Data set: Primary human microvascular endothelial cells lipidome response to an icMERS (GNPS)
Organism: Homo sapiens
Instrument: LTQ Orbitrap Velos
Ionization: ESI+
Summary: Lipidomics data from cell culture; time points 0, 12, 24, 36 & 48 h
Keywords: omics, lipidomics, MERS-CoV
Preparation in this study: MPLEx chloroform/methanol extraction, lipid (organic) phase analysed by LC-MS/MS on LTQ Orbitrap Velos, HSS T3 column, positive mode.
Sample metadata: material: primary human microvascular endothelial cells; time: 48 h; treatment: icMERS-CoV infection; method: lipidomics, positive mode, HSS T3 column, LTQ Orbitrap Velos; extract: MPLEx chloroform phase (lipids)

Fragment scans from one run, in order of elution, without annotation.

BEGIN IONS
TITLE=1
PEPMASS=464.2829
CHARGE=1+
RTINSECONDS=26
97.0375 12
99.0755 14
108.9817 14
123.1085 41
125.0928 33
151.1104 14
153.1263 13
155.1011 18
156.9441 33
169.0912 16
179.0220 13
185.0999 13
187.2423 12
195.1126 12
197.1557 14
213.0936 16
217.0828 13
229.1248 20
232.1200 16
257.0284 12
260.1072 20
262.1414 17
264.7210 20
271.1316 14
274.0621 14
327.1675 15
334.0885 55
343.2207 14
365.2499 17
383.1540 40
390.0682 23
401.2015 84
404.4235 23
419.1332 100
446.2653 58
447.1941 74
END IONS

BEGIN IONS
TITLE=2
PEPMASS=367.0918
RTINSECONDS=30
151.1081 2
217.2643 2
237.0727 4
265.2809 2
279.2406 2
289.2423 2
304.3438 2
307.2692 4
308.9924 100
309.9191 3
321.3942 3
322.3256 3
331.2961 3
340.1210 31
349.2898 20
350.2708 4
END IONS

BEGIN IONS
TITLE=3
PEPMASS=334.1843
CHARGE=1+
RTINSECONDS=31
99.1109 19
100.9941 48
108.9737 37
111.1263 25
113.0366 65
118.0900 13
123.1621 22
139.1736 16
143.0881 17
151.1681 11
153.0735 15
156.8764 31
165.0969 12
167.1835 26
168.9010 31
171.1090 62
171.8665 17
173.1123 12
188.9523 20
202.2584 14
215.1423 38
219.1497 14
230.9450 31
241.2732 26
253.2291 32
255.1997 16
257.1192 34
267.0190 13
271.2813 34
274.2714 15
288.0850 23
289.0258 83
290.0224 32
306.2641 22
316.2461 100
317.0321 56
END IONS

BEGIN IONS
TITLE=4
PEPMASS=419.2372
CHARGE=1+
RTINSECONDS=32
99.8522 8
101.1345 8
114.0724 9
123.0700 28
149.1404 14
154.0891 9
176.0679 10
184.1719 12
194.1639 13
198.8000 16
237.2352 13
245.2807 9
255.1703 14
261.0389 9
272.0185 11
275.1415 23
289.0244 17
293.2080 28
305.2681 11
331.0485 14
332.7852 8
338.2610 9
344.3304 24
345.2126 30
356.3181 78
360.9771 15
363.1977 10
373.2964 28
374.3046 100
375.0272 12
383.2861 23
384.2632 18
391.0033 19
396.7716 11
401.2151 72
402.2181 45
END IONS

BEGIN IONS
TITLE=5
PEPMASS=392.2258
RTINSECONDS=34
97.1110 8
99.0506 15
101.1077 6
113.0269 22
115.1214 8
121.1016 7
123.0650 11
129.1113 8
137.1089 5
141.0754 6
146.1379 5
149.0242 25
150.0234 14
153.1170 5
157.1487 9
162.1325 4
167.0842 6
169.1409 4
255.0664 6
259.1163 5
262.1985 13
269.2281 4
276.2950 5
279.2303 12
280.1876 20
283.3169 5
295.1540 8
299.2179 5
308.2181 13
329.2152 19
345.0852 5
347.1491 20
348.0182 6
357.2790 9
374.2596 100
375.2072 30
END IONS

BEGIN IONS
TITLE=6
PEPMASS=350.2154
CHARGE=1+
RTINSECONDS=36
78.9987 15
97.1133 19
99.0941 18
113.1339 21
123.1123 11
125.1565 18
127.0760 14
138.1141 11
143.1555 11
155.0581 18
157.1278 21
161.0782 21
168.0845 20
169.2097 11
182.2208 15
205.2008 14
218.0224 25
219.1376 9
220.0608 20
229.9514 9
237.0491 11
239.2230 17
246.1927 9
264.2101 11
266.2308 9
269.0673 13
276.2458 27
287.0902 56
287.7737 26
290.2330 31
305.2946 53
316.2187 10
324.9662 9
332.1898 100
333.0605 31
335.2989 12
END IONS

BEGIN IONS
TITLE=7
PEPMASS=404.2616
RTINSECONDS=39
99.0775 11
109.0867 11
111.1186 13
123.0932 24
125.1180 11
127.1322 11
137.0710 12
157.1038 7
165.0844 17
169.0151 8
181.1074 10
183.1803 8
185.1019 9
195.0799 8
241.2224 15
243.1968 8
255.0954 8
261.2520 8
274.1431 14
285.1104 9
301.1111 10
316.3209 13
323.2372 22
327.2224 8
330.1201 10
340.2209 7
341.2399 98
344.3018 7
347.1629 7
348.1191 8
353.1916 8
359.1742 100
361.0975 7
368.7884 17
369.4000 14
387.3122 71
END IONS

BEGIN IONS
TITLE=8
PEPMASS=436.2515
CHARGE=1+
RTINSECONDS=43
99.0098 20
115.0129 9
123.0697 10
157.1644 12
179.1305 8
183.1740 7
190.2065 8
206.2436 10
208.2139 6
220.2270 7
225.1494 6
237.2866 7
246.3002 15
247.1931 6
257.0146 7
306.2999 17
315.1950 9
317.3124 8
324.9744 8
329.2504 8
339.1917 13
348.2216 11
352.8606 6
373.2807 21
376.3640 12
377.2805 15
378.4018 12
384.8647 7
387.2589 7
391.2711 100
402.4856 7
410.9615 9
418.2650 49
419.1768 25
419.8544 10
421.3111 8
END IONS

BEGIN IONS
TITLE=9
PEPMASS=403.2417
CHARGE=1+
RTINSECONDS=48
123.1667 14
153.0276 12
157.0439 12
175.1390 12
183.1832 22
198.2188 10
199.1034 11
202.0566 15
209.9554 10
240.9113 10
255.2639 15
271.1854 22
283.2131 19
285.3478 11
305.0763 24
311.3337 11
317.6877 16
320.9801 31
322.0493 13
323.1016 12
324.2361 20
327.2243 22
328.3024 15
329.1162 17
330.0036 15
340.2817 26
342.1837 23
345.2423 19
357.3207 19
358.2111 54
367.3976 36
368.3572 18
376.9793 16
385.1490 100
386.3781 30
387.2737 24
END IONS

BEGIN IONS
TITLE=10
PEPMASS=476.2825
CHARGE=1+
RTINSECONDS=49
100.0521 10
123.0898 16
139.0228 12
151.1883 17
155.1404 11
192.2471 14
237.2268 14
247.0866 13
258.1916 11
266.1100 18
269.1592 12
309.1335 10
312.3610 12
319.1626 11
334.1710 13
345.3122 20
346.3305 12
347.1548 35
357.9388 14
379.2265 20
390.3520 14
392.1066 12
395.2923 20
397.1201 15
400.1891 12
403.9929 17
414.2907 50
415.2421 14
416.9829 48
418.9832 13
430.9701 14
434.9767 12
450.9228 13
459.1604 100
460.1866 100
462.3752 12
END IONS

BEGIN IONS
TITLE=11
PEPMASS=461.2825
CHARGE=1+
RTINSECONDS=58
113.1199 22
123.0785 11
141.1766 34
155.1732 21
171.1680 11
179.1454 7
195.0157 13
210.8423 7
217.2659 7
225.0953 7
234.9846 10
253.2594 11
255.1035 21
289.1746 34
303.1611 28
307.2178 22
315.2499 8
330.1948 16
331.3076 14
334.2865 10
343.0620 9
356.1857 7
357.8115 9
373.2195 8
383.7109 7
392.3792 7
398.3318 41
403.0191 24
404.0102 11
405.1497 20
415.1689 17
416.1776 25
417.9416 14
426.3221 16
443.2134 100
444.2308 51
END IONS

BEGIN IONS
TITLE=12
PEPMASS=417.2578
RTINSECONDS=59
97.0113 7
121.1571 7
123.0358 6
124.1309 8
165.0480 13
177.2194 10
195.1864 6
198.1447 10
207.1060 15
223.8386 7
233.2704 8
255.2385 13
257.1049 29
280.9134 8
285.1245 17
287.1751 11
297.1462 13
309.3043 11
314.8410 18
317.0201 23
319.2666 23
325.2553 12
329.0806 16
334.8671 7
336.7576 6
338.2807 7
343.2915 16
354.2445 36
357.0999 17
359.3148 17
361.1206 17
370.9596 18
373.9698 13
382.3802 28
399.2497 100
400.2780 52
END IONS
